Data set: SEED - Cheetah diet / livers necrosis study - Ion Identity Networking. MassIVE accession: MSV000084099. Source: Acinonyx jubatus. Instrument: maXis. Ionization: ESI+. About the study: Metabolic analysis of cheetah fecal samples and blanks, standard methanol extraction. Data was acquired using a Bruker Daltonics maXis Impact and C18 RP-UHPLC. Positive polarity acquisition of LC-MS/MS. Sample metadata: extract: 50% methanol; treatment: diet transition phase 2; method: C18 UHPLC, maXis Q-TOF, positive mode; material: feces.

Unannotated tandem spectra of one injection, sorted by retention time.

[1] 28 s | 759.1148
121.0653 : 283, 138.0913 : 222, 159.0291 : 38, 240.0262 : 95, 451.0525 : 55, 564.2875 : 42, 621.9618 : 26, 622.0297 : 999, 623.0316 : 166, 624.0437 : 30

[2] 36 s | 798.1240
132.0465 : 35, 132.0819 : 31, 142.0657 : 26, 159.0912 : 82, 160.0761 : 999, 161.0794 : 118, 177.1028 : 913, 178.1057 : 136, 622.0323 : 42

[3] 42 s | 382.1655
84.9599 : 60, 156.0337 : 110, 174.0442 : 49, 184.0284 : 999, 185.0317 : 62, 202.0393 : 886, 203.0439 : 51, 220.0503 : 384, 283.0950 : 162, 301.1069 : 53

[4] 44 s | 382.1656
84.9607 : 79, 100.0763 : 38, 138.0238 : 42, 156.0343 : 101, 174.0441 : 92, 184.0283 : 855, 202.0385 : 999, 220.0491 : 439, 283.0994 : 257, 301.1001 : 52

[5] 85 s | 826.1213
188.0714 : 333, 205.0956 : 128, 206.0964 : 30, 249.0602 : 33, 622.0305 : 999, 623.0345 : 122, 624.0325 : 40

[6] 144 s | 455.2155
116.0715 : 46, 122.0614 : 55, 166.0549 : 35, 195.0769 : 724, 196.0786 : 52, 223.0714 : 999, 224.0765 : 140, 232.1436 : 50, 294.1433 : 87, 322.1452 : 35

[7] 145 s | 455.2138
116.0717 : 178, 122.0609 : 42, 166.0480 : 59, 195.0764 : 860, 196.0789 : 110, 213.0896 : 69, 223.0714 : 999, 224.0750 : 118, 294.1463 : 103, 322.1389 : 68

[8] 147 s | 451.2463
155.1178 : 91, 161.0690 : 75, 185.0906 : 86, 186.0879 : 77, 195.0778 : 641, 200.1399 : 133, 223.0715 : 999, 232.1423 : 69, 294.1437 : 74, 322.1379 : 81

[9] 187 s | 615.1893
136.0766 : 90, 137.0790 : 69, 143.0789 : 103, 173.0915 : 75, 189.0881 : 80, 201.1195 : 76, 237.1269 : 72, 431.2169 : 153, 613.1661 : 114, 615.1870 : 999

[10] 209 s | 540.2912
120.0814 : 999, 175.1197 : 87, 199.1091 : 140, 215.1394 : 239, 249.1241 : 115, 267.1494 : 284, 277.1185 : 87, 316.1879 : 100, 491.2746 : 97, 513.3171 : 149

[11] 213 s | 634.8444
169.1337 : 855, 193.0976 : 186, 197.1283 : 999, 217.1537 : 262, 296.1986 : 314, 318.1450 : 436, 353.2174 : 149, 413.2759 : 451, 414.2784 : 163, 417.2131 : 185

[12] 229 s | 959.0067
216.0987 : 104, 228.1360 : 91, 229.1185 : 98, 246.1461 : 149, 295.1427 : 106, 313.1519 : 133, 375.2013 : 103, 430.2307 : 999, 431.2335 : 167, 959.0076 : 87

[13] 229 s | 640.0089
120.0819 : 95, 157.1354 : 62, 167.0707 : 312, 181.0502 : 999, 182.0587 : 96, 209.0823 : 348, 234.1252 : 156, 262.1182 : 162, 375.2068 : 99, 602.0209 : 116

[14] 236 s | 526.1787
369.1725 : 48, 387.1853 : 148, 405.1960 : 76, 467.1419 : 49, 485.1505 : 671, 486.1516 : 156, 487.1471 : 44, 503.1642 : 999, 504.1691 : 270, 505.1621 : 121

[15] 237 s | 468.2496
241.1303 : 45, 271.1408 : 58, 285.1584 : 218, 286.1644 : 86, 343.1665 : 213, 344.1727 : 999, 345.1766 : 247, 346.1765 : 31, 465.2721 : 69, 468.2506 : 92

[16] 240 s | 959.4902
216.0984 : 72, 228.1354 : 71, 229.1196 : 78, 246.1453 : 123, 295.1401 : 138, 313.1509 : 157, 333.1770 : 73, 430.2305 : 999, 431.2349 : 221, 543.3140 : 70

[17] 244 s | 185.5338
84.9605 : 76, 118.0412 : 77, 137.0225 : 64, 147.0112 : 249, 152.0627 : 102, 156.0150 : 257, 165.0210 : 506, 174.0260 : 999, 181.0659 : 110, 183.0316 : 154

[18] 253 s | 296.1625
96.0825 : 137, 110.0612 : 283, 124.0762 : 999, 125.0826 : 300, 136.0776 : 210, 164.0707 : 344, 211.1220 : 264, 225.1404 : 172, 269.1285 : 123, 285.1618 : 322

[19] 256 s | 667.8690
70.0663 : 67, 183.1501 : 52, 197.1294 : 74, 211.1454 : 116, 229.1556 : 999, 230.1591 : 191, 241.0945 : 61, 549.3253 : 50, 622.0251 : 86, 635.2943 : 61

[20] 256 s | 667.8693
70.0672 : 57, 201.1237 : 80, 214.1177 : 100, 229.1552 : 999, 230.1581 : 108, 241.1645 : 60, 308.2023 : 63, 387.1311 : 75, 407.2643 : 111, 622.0303 : 285

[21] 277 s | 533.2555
142.9385 : 266, 408.1728 : 65, 409.1783 : 999, 410.1824 : 287, 412.3068 : 103, 445.2277 : 83, 463.2417 : 107, 472.1559 : 69, 481.2504 : 264, 533.2563 : 219

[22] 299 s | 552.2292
393.2124 : 227, 395.2255 : 609, 396.2289 : 220, 411.2247 : 220, 413.2364 : 999, 414.2429 : 287, 431.2484 : 350, 493.1940 : 952, 494.1876 : 205, 511.2031 : 644

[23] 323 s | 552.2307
395.2260 : 754, 396.2290 : 262, 413.2354 : 772, 431.2499 : 345, 493.1922 : 916, 494.1953 : 279, 511.2026 : 999, 512.2045 : 339, 529.2137 : 821, 547.2239 : 287

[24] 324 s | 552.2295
395.2263 : 694, 413.2378 : 999, 414.2413 : 265, 431.2465 : 427, 493.1944 : 910, 511.2042 : 947, 512.2078 : 244, 529.2149 : 852, 530.2168 : 266, 547.2234 : 273

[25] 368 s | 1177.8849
339.2690 : 65, 355.2640 : 28, 357.2797 : 999, 358.2831 : 259, 359.2854 : 33, 373.2744 : 41, 375.2903 : 169, 376.2934 : 45, 785.5918 : 108, 786.5956 : 56

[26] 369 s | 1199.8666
413.2670 : 999, 414.2703 : 309, 415.2824 : 794, 416.2858 : 211, 417.2897 : 34, 433.2928 : 109, 434.2965 : 29, 805.5572 : 29, 807.5731 : 119, 808.5775 : 60

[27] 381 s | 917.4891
790.0097 : 18, 917.4873 : 999

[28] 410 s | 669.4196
622.0331 : 146, 669.4197 : 999

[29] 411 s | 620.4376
331.9527 : 93, 393.9702 : 228, 413.9769 : 147, 415.9719 : 111, 455.9890 : 182, 475.9930 : 243, 477.9895 : 435, 540.0072 : 999, 541.0113 : 105, 558.0179 : 368

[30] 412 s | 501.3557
499.3869 : 28, 501.3566 : 999

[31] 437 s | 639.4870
311.2942 : 77, 321.2087 : 178, 322.2125 : 72, 339.2206 : 900, 340.2235 : 197, 345.2360 : 78, 357.2320 : 999, 358.2361 : 243, 375.2430 : 383, 639.4870 : 351

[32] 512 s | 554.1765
223.0648 : 415, 281.0523 : 226, 285.0094 : 224, 299.0635 : 226, 311.2975 : 200, 355.0692 : 443, 356.0704 : 188, 550.6352 : 285, 551.6324 : 999, 552.6382 : 283

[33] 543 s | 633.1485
73.0469 : 32, 223.0650 : 107, 283.2632 : 44, 287.0129 : 34, 355.0692 : 49, 356.0717 : 49, 357.0666 : 110, 358.0739 : 33, 431.0821 : 39, 633.1501 : 999

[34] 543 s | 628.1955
223.0647 : 485, 225.0444 : 197, 281.0500 : 193, 285.0104 : 261, 299.0617 : 444, 355.0711 : 999, 356.0709 : 409, 357.0681 : 260, 359.0300 : 187, 371.1021 : 272

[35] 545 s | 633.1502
223.0651 : 60, 225.0614 : 41, 285.0087 : 40, 299.0639 : 56, 300.0617 : 37, 355.0715 : 60, 356.0714 : 66, 357.0692 : 137, 358.0672 : 50, 633.1488 : 999

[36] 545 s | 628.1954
223.0637 : 520, 225.0462 : 240, 267.0004 : 236, 285.0107 : 353, 299.0623 : 433, 355.0700 : 999, 356.0702 : 292, 357.0663 : 221, 359.0312 : 196, 371.1019 : 236

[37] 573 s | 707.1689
223.0652 : 51, 224.0606 : 25, 299.0612 : 35, 343.0175 : 28, 355.0677 : 35, 356.0719 : 41, 357.0673 : 72, 361.0277 : 27, 373.0970 : 25, 707.1675 : 999

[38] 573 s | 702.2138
223.0641 : 406, 225.0445 : 174, 285.0110 : 219, 299.0633 : 394, 355.0701 : 999, 356.0710 : 323, 357.0680 : 180, 359.0296 : 359, 371.1013 : 241, 429.0889 : 274

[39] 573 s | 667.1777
149.0458 : 211, 221.0841 : 288, 225.0436 : 271, 239.0954 : 290, 311.2947 : 999, 341.0171 : 552, 355.0712 : 360, 359.0288 : 987, 360.0309 : 256, 429.0891 : 309

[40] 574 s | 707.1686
223.0647 : 34, 225.0564 : 27, 299.0629 : 26, 300.0637 : 23, 355.0711 : 59, 356.0669 : 42, 357.0671 : 81, 358.0689 : 24, 361.0274 : 22, 707.1703 : 999

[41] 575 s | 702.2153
223.0647 : 583, 281.0505 : 173, 285.0106 : 269, 299.0634 : 325, 355.0706 : 999, 356.0725 : 439, 357.0678 : 210, 359.0299 : 386, 371.1045 : 176, 429.0895 : 210

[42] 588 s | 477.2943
80.9479 : 144, 147.1145 : 143, 253.0433 : 999, 254.0474 : 183, 271.0541 : 125, 309.1056 : 679, 310.1103 : 178, 365.1679 : 360, 366.1748 : 120, 461.2626 : 141

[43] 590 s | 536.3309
253.0443 : 337, 281.2979 : 79, 282.2804 : 999, 283.2822 : 185, 299.3061 : 173, 309.1081 : 398, 310.1109 : 80, 365.1673 : 406, 366.1703 : 115, 499.2760 : 103

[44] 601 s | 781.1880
223.0641 : 52, 299.0620 : 78, 300.0649 : 44, 301.0594 : 55, 355.0709 : 135, 356.0715 : 122, 357.0689 : 130, 361.0270 : 86, 371.1033 : 79, 781.1881 : 999

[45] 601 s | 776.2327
223.0644 : 290, 281.0529 : 180, 285.0112 : 162, 299.0639 : 399, 355.0703 : 999, 356.0718 : 329, 357.0686 : 164, 359.0306 : 313, 371.1009 : 368, 429.0888 : 245

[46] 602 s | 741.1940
149.0464 : 387, 167.0548 : 215, 239.0967 : 257, 281.0512 : 457, 299.0625 : 999, 300.0627 : 216, 341.0175 : 207, 355.0693 : 217, 359.0294 : 447, 415.0391 : 298

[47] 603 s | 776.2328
223.0639 : 327, 281.0537 : 185, 285.0084 : 205, 299.0646 : 373, 355.0719 : 999, 356.0699 : 380, 357.0662 : 208, 359.0288 : 324, 371.1003 : 248, 429.0873 : 183

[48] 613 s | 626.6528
393.9719 : 48, 456.9920 : 53, 477.9972 : 49, 478.9917 : 56, 541.0104 : 107, 542.0107 : 78, 559.0199 : 58, 623.0306 : 999, 624.0352 : 616, 625.0299 : 86

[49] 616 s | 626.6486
331.9560 : 69, 475.9875 : 41, 477.0001 : 58, 478.9880 : 46, 539.9999 : 49, 541.0090 : 196, 542.0117 : 45, 623.0307 : 999, 624.0349 : 621, 625.0319 : 117

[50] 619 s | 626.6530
190.9018 : 46, 355.0691 : 68, 457.9905 : 47, 541.0085 : 201, 542.0197 : 63, 559.0211 : 70, 622.0255 : 48, 623.0321 : 999, 624.0355 : 792, 625.0359 : 133

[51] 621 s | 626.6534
190.9013 : 62, 477.9925 : 50, 478.9933 : 41, 540.0105 : 39, 541.0118 : 93, 559.0162 : 71, 622.0342 : 36, 623.0316 : 999, 624.0331 : 659, 625.0305 : 87

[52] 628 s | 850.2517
223.0641 : 239, 281.0501 : 149, 285.0107 : 145, 299.0625 : 283, 355.0705 : 999, 356.0693 : 322, 357.0691 : 201, 359.0291 : 301, 371.1006 : 312, 429.0902 : 215

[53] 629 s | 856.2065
223.0616 : 109, 299.0625 : 104, 355.0717 : 279, 356.0706 : 265, 357.0685 : 257, 358.0687 : 123, 371.1049 : 82, 373.0993 : 111, 431.0878 : 97, 856.2064 : 999

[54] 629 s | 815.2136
149.0444 : 168, 221.0859 : 236, 239.0955 : 267, 281.0511 : 366, 285.0111 : 243, 299.0613 : 579, 341.0188 : 157, 355.0701 : 999, 356.0683 : 364, 359.0292 : 247

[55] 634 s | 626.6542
478.9974 : 48, 540.0115 : 71, 541.0116 : 121, 542.0173 : 67, 558.0267 : 47, 559.0212 : 53, 560.0182 : 61, 623.0316 : 999, 624.0327 : 732, 625.0396 : 63

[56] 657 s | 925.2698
299.0616 : 305, 355.0700 : 999, 356.0702 : 355, 357.0694 : 257, 359.0293 : 306, 371.1009 : 480, 372.1030 : 205, 429.0882 : 331, 445.1196 : 215, 922.0099 : 197

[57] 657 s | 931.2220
355.0713 : 408, 356.0714 : 247, 357.0690 : 348, 358.0676 : 270, 360.0320 : 163, 371.1044 : 156, 373.0972 : 162, 431.0865 : 149, 929.2267 : 999, 931.2280 : 667

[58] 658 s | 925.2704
223.0659 : 147, 299.0635 : 320, 341.0190 : 123, 355.0694 : 999, 356.0717 : 275, 357.0696 : 176, 359.0293 : 301, 371.1014 : 353, 429.0908 : 275, 922.0106 : 163

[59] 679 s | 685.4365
685.4354 : 999

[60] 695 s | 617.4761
393.9727 : 35, 475.9876 : 42, 477.9846 : 59, 540.0042 : 167, 558.0233 : 53, 559.5187 : 999, 560.5195 : 421, 561.5246 : 79, 615.5848 : 88, 617.4669 : 33
